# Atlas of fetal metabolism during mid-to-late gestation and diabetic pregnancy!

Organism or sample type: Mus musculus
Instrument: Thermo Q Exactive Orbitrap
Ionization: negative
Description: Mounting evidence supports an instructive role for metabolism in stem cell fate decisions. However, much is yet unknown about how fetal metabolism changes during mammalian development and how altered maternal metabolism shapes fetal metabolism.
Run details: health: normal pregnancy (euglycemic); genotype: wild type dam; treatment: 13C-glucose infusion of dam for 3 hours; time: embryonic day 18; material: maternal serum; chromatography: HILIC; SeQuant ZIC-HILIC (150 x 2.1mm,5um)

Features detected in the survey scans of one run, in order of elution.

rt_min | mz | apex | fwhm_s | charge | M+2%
7.92 | 123.0414 | 3.4e5 | 18 | - | -
7.92 | 328.9501 | 3.4e5 | 15 | - | -
7.92 | 583.1711 | 2.8e5 | 24 | 1 | -
7.92 | 284.0310 | 2.8e5 | 12 | - | -
7.92 | 273.0719 | 2.6e5 | 21 | - | -
7.92 | 826.0808 | 2.1e5 | 15 | 1 | -
7.92 | 91.2424 | 2.0e5 | 18 | - | -
7.92 | 73.2293 | 1.9e5 | 9 | - | -
7.92 | 476.0812 | 1.9e5 | 15 | - | -
7.92 | 384.9865 | 1.7e5 | 12 | - | -
7.92 | 897.4026 | 1.7e5 | 15 | - | -
7.92 | 495.5501 | 1.7e5 | 12 | - | -
7.92 | 125.9846 | 1.5e5 | 12 | - | -
7.92 | 140.0006 | 1.2e5 | 12 | - | -
7.92 | 82.5082 | 8.8e4 | 12 | - | -
7.92 | 143.0807 | 8.1e4 | 21 | - | -
7.92 | 281.2665 | 7.9e4 | 46 | - | -
7.92 | 159.1121 | 5.9e4 | 21 | - | -
7.98 | 155.9999 | 5.1e5 | 15 | - | -
7.98 | 156.0143 | 4.3e5 | 13 | - | -
7.98 | 291.1041 | 3.7e5 | 24 | - | -
7.98 | 291.0451 | 3.2e5 | 12 | - | -
7.98 | 247.0160 | 3.1e5 | 15 | - | -
7.98 | 647.0800 | 3.1e5 | 12 | - | -
7.98 | 504.1237 | 2.6e5 | 13 | - | -
7.98 | 800.6180 | 2.4e5 | 9 | - | -
7.98 | 156.0716 | 2.3e5 | 21 | - | -
7.98 | 156.0066 | 1.5e5 | 13 | - | -
7.98 | 110.0074 | 1.4e5 | 13 | - | -
7.98 | 182.8975 | 1.3e5 | 36 | - | -
7.98 | 212.0638 | 1.2e5 | 13 | - | -
7.98 | 185.1103 | 1.1e5 | 154 | - | -
7.98 | 86.0224 | 8.4e4 | 21 | - | -
7.98 | 80.9635 | 5.7e4 | 76 | - | -
8.03 | 957.1463 | 5.3e5 | 13 | 1 | 54
8.03 | 635.0986 | 5.2e5 | 16 | 2 | -
8.03 | 605.1406 | 4.7e5 | 15 | 1 | -
8.03 | 78.2629 | 3.9e5 | 19 | - | -
8.03 | 247.5169 | 3.6e5 | 15 | - | -
8.03 | 636.5990 | 2.5e5 | 9 | - | -
8.03 | 291.0127 | 2.5e5 | 28 | - | -
8.03 | 470.0804 | 2.3e5 | 13 | 1 | -
8.03 | 811.1015 | 1.9e5 | 13 | - | -
8.03 | 314.2033 | 1.8e5 | 13 | - | -
8.03 | 268.0539 | 1.7e5 | 9 | - | -
8.03 | 256.0539 | 1.2e5 | 13 | - | -
8.03 | 153.9970 | 8.7e4 | 13 | - | -
8.08 | 335.0331 | 4.3e5 | 25 | 1 | -
8.08 | 313.1054 | 4.3e5 | 16 | - | -
8.08 | 941.1688 | 3.5e5 | 13 | 1 | 65
8.08 | 627.6109 | 2.9e5 | 13 | 1 | -
8.08 | 312.9763 | 2.4e5 | 13 | - | -
8.08 | 155.9944 | 1.5e5 | 13 | - | -
8.08 | 166.5225 | 4.3e4 | 25 | - | -
8.13 | 488.1460 | 4.1e5 | 19 | 1 | -
8.13 | 802.2055 | 2.0e5 | 12 | 1 | -
8.13 | 649.0920 | 1.5e5 | 12 | - | -
8.13 | 166.0274 | 1.3e5 | 16 | - | -
8.19 | 166.0208 | 4.4e5 | 22 | - | -
8.19 | 341.9976 | 4.0e5 | 19 | - | -
8.19 | 160.0598 | 2.4e5 | 16 | - | -
8.19 | 177.0389 | 8.9e4 | 22 | - | -
8.19 | 658.0516 | 8.8e4 | 12 | - | -
8.19 | 131.0333 | 8.4e4 | 19 | - | -
8.19 | 91.0204 | 6.4e4 | 93 | - | -
8.19 | 633.1730 | 5.6e4 | 55 | - | -
8.19 | 130.0493 | 5.6e4 | 28 | - | -
8.19 | 315.1880 | 5.5e4 | 16 | - | -
8.19 | 180.4975 | 4.7e4 | 12 | - | -
8.24 | 607.1294 | 3.4e5 | 19 | 1 | -
8.24 | 159.0282 | 3.3e5 | 19 | - | -
8.24 | 286.0013 | 1.4e5 | 19 | - | -
8.24 | 667.0538 | 1.3e5 | 16 | 1 | 65
8.24 | 182.9538 | 8.0e4 | 22 | - | -
8.24 | 636.0815 | 7.4e4 | 13 | - | -
8.24 | 671.0494 | 5.1e4 | 12 | - | -
8.24 | 150.0382 | 5.0e4 | 38 | - | -
8.24 | 284.2662 | 3.4e4 | 87 | - | -
8.24 | 861.1943 | 3.3e4 | 12 | - | -
8.24 | 171.0647 | 3.0e4 | 87 | - | -
8.24 | 142.0492 | 2.9e4 | 87 | - | -
8.29 | 176.9917 | 3.6e5 | 16 | 2 | -
8.29 | 177.9910 | 2.4e5 | 16 | - | -
8.29 | 253.0307 | 2.1e5 | 28 | 1 | -
8.29 | 182.9361 | 1.2e5 | 61 | - | -
8.29 | 263.0088 | 1.1e5 | 16 | - | -
8.29 | 666.0525 | 5.2e4 | 12 | - | -
8.29 | 483.1078 | 4.7e4 | 25 | - | -
8.29 | 184.9320 | 3.6e4 | 31 | - | -
8.29 | 265.0070 | 3.4e4 | 12 | - | -
8.29 | 685.0322 | 2.7e4 | 19 | - | -
8.29 | 95.0034 | 2.6e4 | 84 | - | -
8.29 | 94.9811 | 2.5e4 | 31 | - | -
8.34 | 224.0220 | 4.3e5 | 18 | 1 | -
8.34 | 463.0951 | 1.4e5 | 12 | - | -
8.34 | 558.0614 | 1.3e5 | 15 | - | -
8.34 | 144.0047 | 7.7e4 | 31 | - | -
8.34 | 73.0279 | 6.1e4 | 68 | - | -
8.34 | 341.1074 | 5.8e4 | 25 | - | -
8.34 | 547.1353 | 4.7e4 | 22 | - | -
